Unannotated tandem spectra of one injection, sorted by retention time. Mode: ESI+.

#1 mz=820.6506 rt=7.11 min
m/z 184.0734 / 376; 761.5394 / 13; 762.6005 / 1000.

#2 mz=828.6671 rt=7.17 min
m/z 184.0726 / 607; 185.0765 / 88; 186.0796 / 41; 468.3212 / 30; 598.5677 / 34; 629.5393 / 32; 768.4631 / 36; 768.6112 / 140; 768.6647 / 39; 769.5019 / 188; 769.5621 / 41; 770.6045 / 1000; 796.6151 / 97; 799.6243 / 41; 810.6016 / 143; 811.6021 / 26; 818.6050 / 115.

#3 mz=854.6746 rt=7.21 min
m/z 184.0721 / 121; 794.6155 / 74; 796.6176 / 1000; 796.6786 / 21; 810.5854 / 16; 824.5924 / 11; 854.6696 / 176.

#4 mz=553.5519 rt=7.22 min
m/z 252.2697 / 42; 253.2712 / 33; 264.2690 / 390; 265.2719 / 418; 270.2779 / 11; 271.2823 / 10; 282.2787 / 49; 283.2828 / 65; 505.5164 / 35; 517.5155 / 105; 533.8195 / 10; 535.5292 / 1000.

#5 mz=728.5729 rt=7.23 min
m/z 292.2982 / 20; 294.3151 / 23; 305.2860 / 21; 306.2773 / 20; 307.2998 / 73; 337.2740 / 1000; 339.2899 / 621; 365.3057 / 29; 390.2764 / 329; 392.2926 / 489; 460.2768 / 75; 462.2938 / 43; 466.3333 / 17; 569.5417 / 23; 579.5376 / 105; 587.5403 / 509; 710.5547 / 50.

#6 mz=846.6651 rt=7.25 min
m/z 184.0736 / 140; 788.6141 / 1000.

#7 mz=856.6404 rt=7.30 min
m/z 184.0722 / 135; 650.5963 / 9; 774.5725 / 8; 796.4589 / 5; 796.6122 / 13; 797.5383 / 6; 797.6304 / 7; 798.6372 / 250; 853.8982 / 11; 856.6361 / 1000.

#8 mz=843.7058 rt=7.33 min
m/z 184.0728 / 170; 783.6356 / 29; 784.5253 / 13; 785.6503 / 1000; 843.6981 / 360.

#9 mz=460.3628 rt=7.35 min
m/z 57.0734 / 51; 57.0801 / 14; 71.0877 / 73; 109.1010 / 30; 127.1103 / 86; 155.1410 / 60; 271.1902 / 558; 299.1887 / 74; 299.2208 / 1000; 327.2496 / 451; 355.2894 / 345; 383.2978 / 75; 460.3685 / 806.

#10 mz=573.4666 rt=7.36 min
m/z 59.0635 / 719; 71.0831 / 31; 81.0747 / 47; 102.1276 / 35; 121.0981 / 49; 155.1435 / 96; 245.2303 / 35; 328.2411 / 41; 337.2724 / 41; 339.3192 / 55; 355.2775 / 113; 356.2845 / 240; 383.3205 / 529; 384.3165 / 1000; 411.3423 / 162; 412.3505 / 475; 412.3752 / 91.

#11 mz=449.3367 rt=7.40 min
m/z 59.0629 / 1000; 162.9497 / 32; 410.3015 / 17; 419.3130 / 322; 449.3372 / 849.

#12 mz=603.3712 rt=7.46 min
m/z 59.0662 / 63; 72.0458 / 92; 88.1135 / 663; 184.0729 / 74; 223.0482 / 81; 269.1240 / 89; 279.1103 / 181; 335.1656 / 298; 351.1202 / 51; 370.3679 / 52; 521.3867 / 310; 585.4815 / 197; 586.3441 / 131; 603.3706 / 1000.

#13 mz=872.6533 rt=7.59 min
m/z 184.0731 / 177; 185.0757 / 18; 689.5812 / 12; 796.6773 / 11; 812.6100 / 14; 812.6487 / 24; 813.5693 / 71; 813.6805 / 74; 814.6830 / 1000; 872.6462 / 689.

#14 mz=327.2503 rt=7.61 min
m/z 57.0708 / 96; 127.1113 / 31; 152.0635 / 22; 153.0720 / 112; 168.0572 / 23; 174.9845 / 72; 224.9735 / 122; 228.0836 / 82; 267.0017 / 414; 327.2534 / 1000.

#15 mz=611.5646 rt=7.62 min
m/z 221.0844 / 17; 263.2384 / 15; 264.2429 / 15; 311.2568 / 28; 312.2620 / 38; 313.2731 / 211; 314.2779 / 206; 337.2741 / 151; 338.2782 / 195; 339.2898 / 37; 340.2919 / 45; 356.0696 / 46; 416.0395 / 13; 575.5082 / 26; 576.5052 / 1000; 578.1183 / 11; 594.5147 / 55.

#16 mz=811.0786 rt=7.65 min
m/z 184.0697 / 32; 626.5751 / 75; 626.6058 / 53; 627.5850 / 512; 750.5781 / 132; 751.5777 / 1000; 787.6644 / 23; 808.0292 / 23.

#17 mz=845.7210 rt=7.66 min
m/z 184.0729 / 179; 652.5887 / 13; 769.6544 / 17; 787.6661 / 1000; 845.7184 / 147.

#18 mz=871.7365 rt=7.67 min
m/z 184.0729 / 156; 811.6533 / 17; 813.6808 / 1000; 871.7330 / 139.

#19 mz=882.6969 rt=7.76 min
m/z 184.0730 / 102; 822.4709 / 12; 822.6344 / 13; 823.6210 / 13; 824.6497 / 1000; 830.6389 / 12; 852.6430 / 19; 882.6985 / 337.

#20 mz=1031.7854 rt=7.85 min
m/z 413.2642 / 144; 641.5084 / 1000; 971.6301 / 11; 1001.7097 / 11; 1031.7854 / 226.

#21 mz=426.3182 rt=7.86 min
m/z 60.0848 / 5; 162.9439 / 173; 180.9564 / 57; 262.2515 / 136; 264.2634 / 23; 370.1375 / 14; 411.3228 / 14; 417.3277 / 91; 426.3156 / 1000.

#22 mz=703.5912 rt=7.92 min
m/z 59.0627 / 115; 135.1187 / 6; 175.1462 / 9; 184.0721 / 116; 312.3261 / 17; 317.2139 / 15; 335.2133 / 13; 342.0168 / 7; 369.3496 / 42; 429.3773 / 26; 429.4071 / 8; 430.0903 / 6; 445.3654 / 11; 599.3010 / 10; 685.5485 / 54; 703.5826 / 1000.

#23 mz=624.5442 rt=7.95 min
m/z 325.2540 / 17; 325.2747 / 37; 327.2858 / 129; 337.2742 / 106; 339.2904 / 93; 463.3661 / 16; 589.5173 / 1000; 607.5131 / 21; 607.5352 / 14; 624.5497 / 254.

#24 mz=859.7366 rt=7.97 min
m/z 184.0731 / 122; 799.0917 / 15; 801.6821 / 1000; 859.7320 / 259.

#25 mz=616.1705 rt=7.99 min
m/z 313.2738 / 248; 316.2907 / 42; 339.2877 / 208; 557.1735 / 262; 577.4980 / 19; 580.5422 / 134; 616.1747 / 1000.

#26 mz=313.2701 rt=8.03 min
m/z 57.0342 / 51; 57.0752 / 51; 67.0574 / 19; 91.0576 / 137; 149.0269 / 308; 205.0937 / 162; 313.2739 / 1000.

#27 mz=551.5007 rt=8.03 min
m/z 133.0600 / 30; 171.1166 / 20; 183.1200 / 15; 187.1449 / 15; 203.1408 / 5; 256.2573 / 6; 284.2917 / 38; 459.3618 / 32; 534.4476 / 26; 551.5021 / 1000.

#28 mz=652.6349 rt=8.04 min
m/z 59.0624 / 167; 71.0873 / 7; 109.1055 / 7; 127.1125 / 9; 155.1404 / 21; 167.1460 / 11; 236.2389 / 26; 263.2288 / 10; 337.2609 / 21; 337.2776 / 46; 353.2755 / 8; 355.2846 / 185; 355.3251 / 12; 379.2877 / 35; 381.2985 / 6; 409.3162 / 13; 435.3554 / 48; 463.3795 / 86; 491.4112 / 89; 519.4405 / 41; 547.4717 / 17; 575.5100 / 63; 576.5817 / 33; 594.5861 / 20; 616.5997 / 16; 617.5487 / 113; 634.6061 / 29; 652.6331 / 1000.

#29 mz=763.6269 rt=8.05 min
m/z 59.0635 / 33; 59.0706 / 6; 184.0693 / 85; 370.3374 / 15; 370.3591 / 15; 413.2675 / 16; 616.1692 / 134; 616.1950 / 10; 617.5043 / 10; 619.4909 / 59; 703.4462 / 47; 703.4824 / 42; 703.5386 / 141; 728.5692 / 21; 746.6148 / 43; 763.6227 / 1000.

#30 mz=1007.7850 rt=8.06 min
m/z 413.2654 / 629; 617.5094 / 1000; 1007.7827 / 597.

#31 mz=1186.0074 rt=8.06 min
m/z 413.2744 / 44; 564.4489 / 48; 565.3646 / 13; 565.4441 / 15; 591.4948 / 331; 617.5092 / 1000; 618.5186 / 20; 643.5309 / 68; 644.5269 / 127; 645.5202 / 21; 645.5463 / 22; 1186.0076 / 606.

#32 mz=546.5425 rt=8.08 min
m/z 57.0692 / 9; 89.0588 / 38; 89.0649 / 22; 128.1145 / 26; 133.0905 / 16; 151.0959 / 358; 156.1448 / 20; 327.2489 / 14; 328.2594 / 7; 329.2574 / 57; 333.2994 / 100; 347.3175 / 44; 355.2886 / 96; 356.2888 / 207; 357.2927 / 309; 383.3066 / 15; 383.3236 / 46; 384.3138 / 152; 385.3199 / 164; 385.3527 / 8; 427.3011 / 100; 529.3687 / 40; 529.3812 / 45; 546.5446 / 1000.

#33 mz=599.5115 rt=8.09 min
m/z 59.0647 / 284; 209.0763 / 44; 209.2008 / 88; 326.2437 / 55; 599.5126 / 1000.

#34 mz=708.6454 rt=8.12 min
m/z 59.0674 / 18; 88.0791 / 52; 88.1131 / 1000; 369.3655 / 60; 584.5742 / 57; 593.5041 / 96; 593.5264 / 19; 602.5969 / 77; 648.4515 / 200; 667.2314 / 108; 667.2424 / 169; 691.4822 / 21; 708.6469 / 992.

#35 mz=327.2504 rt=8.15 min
m/z 55.0741 / 48; 57.0723 / 1000; 57.0823 / 442; 59.0667 / 150; 109.1007 / 815; 127.1130 / 759; 215.0298 / 429; 224.9838 / 732; 251.0536 / 825; 266.9874 / 630; 267.0001 / 585.

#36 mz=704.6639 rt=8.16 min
m/z 59.0629 / 71; 262.2484 / 14; 704.6658 / 1000.

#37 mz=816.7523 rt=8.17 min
m/z 125.0003 / 29; 184.0733 / 1000; 185.0764 / 286; 798.6911 / 123; 814.0746 / 81.

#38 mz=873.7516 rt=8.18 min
m/z 184.0731 / 152; 815.6997 / 1000; 873.7469 / 141.

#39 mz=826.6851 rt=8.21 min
m/z 184.0732 / 247; 392.3938 / 12; 632.6427 / 21; 643.6309 / 17; 654.6187 / 118; 654.6578 / 13; 685.6044 / 16; 778.6078 / 268; 815.6992 / 1000; 816.6987 / 10; 826.6769 / 828.

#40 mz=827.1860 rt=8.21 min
m/z 146.9788 / 13; 184.0725 / 370; 185.0789 / 12; 614.6241 / 19; 633.6212 / 11; 654.6143 / 190; 655.6146 / 54; 655.6444 / 12; 778.6020 / 242; 778.6363 / 54; 779.5899 / 59; 779.6157 / 133; 797.6551 / 55; 815.6961 / 967; 815.7733 / 26; 816.7000 / 1000; 827.1866 / 621.

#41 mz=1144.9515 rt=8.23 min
m/z 522.3835 / 112; 537.3932 / 342; 537.4078 / 85; 548.4915 / 115; 614.4598 / 91; 614.5718 / 30; 614.5987 / 127; 614.6365 / 61; 643.5262 / 94; 646.6277 / 125; 815.7086 / 176; 834.6458 / 249; 834.6727 / 1000; 835.1715 / 213; 835.2043 / 107; 837.6760 / 213; 838.6845 / 213; 853.6969 / 36; 901.6676 / 37; 920.6487 / 75; 1040.6530 / 79; 1127.8035 / 41; 1127.8296 / 138.

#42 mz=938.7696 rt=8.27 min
m/z 113.1318 / 17; 149.0231 / 104; 149.0603 / 19; 167.0336 / 37; 167.0687 / 27; 184.0726 / 12; 261.1472 / 31; 279.1577 / 63; 391.2818 / 1000; 408.3102 / 35; 419.3503 / 176; 475.4140 / 294; 531.4758 / 55; 548.5021 / 481; 579.5321 / 20; 879.7029 / 21; 880.7055 / 159; 938.7747 / 373.

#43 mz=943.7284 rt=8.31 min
m/z 59.0644 / 87; 413.2651 / 1000; 414.2686 / 35; 553.4019 / 113; 553.4595 / 316; 631.5435 / 33; 823.5701 / 38; 824.5585 / 83; 856.6564 / 51; 856.7101 / 43; 876.6910 / 52; 881.6541 / 52; 884.6224 / 130; 885.6628 / 39; 885.7385 / 39.

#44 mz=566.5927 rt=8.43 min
m/z 59.0652 / 479; 59.0696 / 76; 88.1153 / 62; 176.1307 / 261; 264.2724 / 213; 531.5233 / 605; 549.5464 / 1000; 549.5698 / 462.

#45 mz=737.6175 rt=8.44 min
m/z 59.0632 / 55; 59.0777 / 17; 88.1139 / 19; 178.9978 / 12; 313.2694 / 16; 347.2658 / 58; 370.3544 / 60; 449.2985 / 19; 579.5371 / 103; 579.5535 / 21; 677.5162 / 35; 702.5511 / 71; 702.5858 / 18; 720.5843 / 36; 737.6150 / 1000.

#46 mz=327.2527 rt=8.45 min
m/z 57.0744 / 95; 77.0381 / 5; 98.9837 / 23; 109.1011 / 9; 127.1124 / 202; 152.0661 / 73; 153.0727 / 22; 164.1636 / 30; 179.9963 / 32; 224.9743 / 137; 233.0372 / 54; 266.9926 / 195; 327.2529 / 1000.

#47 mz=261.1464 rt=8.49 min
m/z 98.9754 / 1000; 99.9778 / 166; 99.9886 / 100; 113.0656 / 177; 140.0061 / 118; 141.0040 / 158; 141.0400 / 119; 158.9958 / 294; 159.0330 / 210; 159.9989 / 295; 160.0392 / 168; 178.0113 / 155; 178.0446 / 44; 201.0268 / 94; 201.0548 / 189; 201.0768 / 189; 201.0968 / 94; 261.1431 / 161.

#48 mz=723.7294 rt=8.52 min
m/z 59.0631 / 34; 100.1145 / 44; 102.1281 / 350; 135.1173 / 31; 147.1191 / 51; 149.1346 / 22; 161.1293 / 54; 189.1618 / 21; 215.1768 / 48; 243.2072 / 33; 244.2215 / 24; 259.2308 / 37; 259.2488 / 30; 301.2145 / 48; 319.2220 / 89; 320.2297 / 60; 355.1797 / 29; 367.3380 / 35; 369.3510 / 860; 370.3538 / 1000; 604.5952 / 83; 608.5894 / 23; 624.6031 / 53; 688.5746 / 391; 705.6116 / 73; 706.5866 / 24; 721.4149 / 25; 723.7292 / 709.

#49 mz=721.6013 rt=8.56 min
m/z 59.0627 / 119; 149.0175 / 10; 162.1383 / 11; 205.1904 / 16; 258.2321 / 9; 313.1422 / 24; 314.1352 / 20; 314.1540 / 20; 321.2091 / 62; 323.2321 / 37; 339.2257 / 10; 369.3485 / 164; 370.3540 / 198; 381.3229 / 13; 382.3195 / 24; 433.3593 / 40; 580.5383 / 43; 580.5547 / 13; 592.4762 / 20; 604.5986 / 100; 630.6477 / 41; 648.6391 / 14; 661.2717 / 7; 661.5043 / 211; 661.5394 / 21; 686.5541 / 58; 704.6972 / 7; 721.5966 / 1000.

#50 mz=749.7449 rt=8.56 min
m/z 59.0663 / 55; 69.0471 / 149; 88.1118 / 25; 102.1286 / 541; 149.0201 / 44; 367.2418 / 68; 632.6323 / 176; 689.4493 / 141; 689.5422 / 23; 689.6045 / 94; 749.7535 / 1000.

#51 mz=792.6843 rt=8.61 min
m/z 88.1137 / 116; 184.0739 / 13; 310.3188 / 50; 340.2918 / 11; 385.2617 / 12; 385.2839 / 12; 491.3709 / 89; 491.4771 / 29; 493.3748 / 47; 493.3961 / 48; 495.3929 / 16; 519.3903 / 41; 519.4337 / 10; 577.5189 / 40; 603.5228 / 7; 603.5339 / 31; 607.5453 / 31; 607.5637 / 88; 623.5270 / 15; 651.5365 / 19; 705.5657 / 12; 732.5942 / 12; 732.6281 / 21; 757.5996 / 47; 774.5353 / 8; 775.6202 / 67; 789.9852 / 8; 792.6774 / 1000.

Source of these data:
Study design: Human vitreous was collected during surgery from patients with different eye diseases and profiled for amino acids and lipids. The design compares diagnosis groups: epiretinal membrane, proliferative diabetic retinopathy and retinal detachment. No treatments were applied.
Method: positive mode
Run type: pooled QC
Study: Metabolomics Workbench ST000699 - GNPS - Human vitreous amino acid & lipid analysis
Tags: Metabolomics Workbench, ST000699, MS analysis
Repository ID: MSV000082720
